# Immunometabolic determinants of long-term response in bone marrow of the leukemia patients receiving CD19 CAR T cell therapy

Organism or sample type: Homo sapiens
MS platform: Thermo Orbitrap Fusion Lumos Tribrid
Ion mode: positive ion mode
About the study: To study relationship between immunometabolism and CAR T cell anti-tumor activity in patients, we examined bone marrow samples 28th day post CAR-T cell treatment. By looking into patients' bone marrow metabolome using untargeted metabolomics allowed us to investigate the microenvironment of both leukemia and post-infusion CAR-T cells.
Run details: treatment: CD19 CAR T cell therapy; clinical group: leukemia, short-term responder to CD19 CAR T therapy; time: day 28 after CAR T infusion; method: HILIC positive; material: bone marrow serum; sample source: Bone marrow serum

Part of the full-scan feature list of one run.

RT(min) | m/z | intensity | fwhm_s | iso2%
3.79 | 285.0945 | 9.2e5 | 50 | -
3.79 | 264.1429 | 4.1e5 | 34 | -
3.79 | 163.0502 | 2.4e5 | 32 | -
3.79 | 277.1546 | 2.0e5 | 36 | -
3.79 | 227.1836 | 2.0e5 | 35 | -
3.80 | 178.2870 | 6.9e5 | 2 | -
3.80 | 496.3054 | 4.8e5 | 40 | -
3.80 | 264.1463 | 3.3e5 | 28 | -
3.80 | 380.3368 | 1.7e5 | 19 | -
3.80 | 191.1431 | 1.7e5 | 19 | -
3.80 | 81.0699 | 1.7e5 | 35 | -
3.81 | 122.0712 | 5.7e5 | 6 | -
3.82 | 344.2794 | 1.9e5 | 35 | -
3.82 | 224.1758 | 1.9e5 | 32 | -
3.82 | 210.0091 | 1.7e5 | 39 | -
3.83 | 280.1366 | 5.6e5 | 41 | -
3.83 | 511.3586 | 4.3e5 | 48 | -
3.83 | 228.0198 | 4.1e5 | 42 | -
3.83 | 716.5218 | 4.0e5 | 13 | -
3.83 | 177.1387 | 3.2e5 | 71 | -
3.83 | 232.9982 | 2.8e5 | 38 | -
3.83 | 579.2565 | 2.8e5 | 20 | -
3.83 | 506.2742 | 1.7e5 | 40 | -
3.84 | 115.0694 | 1.8e6 | 3 | -
3.84 | 178.2880 | 7.6e5 | 5 | -
3.84 | 481.3120 | 2.4e5 | 35 | -
3.84 | 264.1728 | 2.2e5 | 6 | -
3.85 | 177.0911 | 2.3e5 | 42 | -
3.85 | 283.0787 | 1.9e5 | 36 | -
3.85 | 270.2428 | 1.8e5 | 8 | -
3.86 | 307.1402 | 1.2e6 | 27 | -
3.86 | 86.0600 | 9.5e5 | 13 | -
3.86 | 109.0761 | 2.1e5 | 11 | -
3.86 | 150.0994 | 2.1e5 | 10 | -
3.86 | 718.5368 | 1.8e5 | 14 | -
3.87 | 166.0724 | 1.9e5 | 14 | -
3.87 | 438.2981 | 1.8e5 | 33 | -
3.89 | 499.3849 | 2.9e5 | 20 | -
3.89 | 605.2767 | 1.9e5 | 18 | -
3.89 | 210.1601 | 1.8e5 | 18 | -
3.90 | 104.9923 | 4.1e5 | 8 | -
3.91 | 158.1539 | 3.3e5 | 31 | -
3.91 | 258.1167 | 3.0e5 | 20 | -
3.91 | 308.1437 | 1.9e5 | 16 | -
3.91 | 158.1175 | 4.0e5 | 14 | -
3.91 | 337.2739 | 1.9e5 | 21 | -
3.91 | 455.2965 | 1.7e5 | 21 | -
3.93 | 178.2908 | 6.1e5 | 7 | -
3.94 | 225.1347 | 1.9e5 | 15 | -
3.96 | 319.2844 | 1.7e5 | 25 | -
3.97 | 181.0529 | 5.2e5 | 20 | -
3.97 | 102.0913 | 4.1e5 | 25 | -
3.97 | 217.0145 | 2.8e5 | 21 | -
3.97 | 219.0128 | 2.4e5 | 4 | -
3.98 | 217.1047 | 4.9e5 | 2 | -
3.98 | 140.0019 | 1.9e5 | 26 | -
3.99 | 178.2882 | 1.0e6 | 2 | -
4.01 | 86.0600 | 9.6e5 | 29 | -
4.02 | 114.0589 | 1.5e6 | 16 | -
4.02 | 114.0513 | 4.7e5 | 22 | -
4.02 | 114.0906 | 3.4e5 | 6 | -
4.03 | 191.1543 | 2.1e5 | 32 | -
4.03 | 338.1579 | 1.9e5 | 6 | -
4.03 | 308.1436 | 1.7e5 | 6 | -
4.03 | 776.5110 | 1.6e5 | 9 | -
4.07 | 104.9922 | 3.9e5 | 5 | -
4.07 | 274.2742 | 1.8e5 | 10 | -
4.08 | 213.9914 | 4.7e5 | 26 | -
4.08 | 305.2687 | 2.3e5 | 3 | -
4.08 | 99.0422 | 1.9e5 | 9 | -
4.09 | 115.0736 | 2.6e5 | 10 | -
4.09 | 246.2062 | 2.0e5 | 6 | -
4.12 | 178.2899 | 1.3e6 | 5 | -
4.12 | 227.1381 | 3.4e5 | 6 | -
4.12 | 103.1310 | 2.6e5 | 25 | -
4.14 | 114.2337 | 4.5e5 | 8 | -
4.14 | 709.3236 | 2.8e5 | 6 | -
4.14 | 152.0221 | 2.1e5 | 15 | -
4.15 | 115.3858 | 3.3e5 | 23 | -
4.15 | 761.5884 | 2.2e5 | 11 | -
4.16 | 635.4138 | 3.4e5 | 8 | -
4.16 | 112.7688 | 3.1e5 | 12 | -
4.16 | 114.0904 | 2.9e5 | 8 | -
4.17 | 124.0868 | 1.5e6 | 2 | -
4.17 | 114.0473 | 3.0e5 | 5 | -
4.18 | 113.8989 | 5.4e5 | 20 | -
4.18 | 178.2897 | 1.4e6 | 3 | -
4.18 | 227.1380 | 4.5e5 | 6 | -
4.19 | 283.0256 | 4.3e5 | 24 | -
4.19 | 229.1306 | 3.1e5 | 18 | -
4.19 | 111.0919 | 1.9e5 | 7 | -
4.20 | 327.0504 | 5.7e5 | 20 | -
4.22 | 289.0470 | 8.2e5 | 24 | -
4.22 | 308.2798 | 2.4e5 | 6 | -
4.22 | 222.1127 | 2.2e5 | 4 | -
4.23 | 228.1221 | 1.5e6 | 20 | -
4.23 | 249.1070 | 6.5e5 | 19 | -
4.23 | 130.0610 | 2.6e5 | 10 | -
4.23 | 322.2954 | 1.9e5 | 6 | -
4.23 | 300.2019 | 1.8e5 | 14 | -
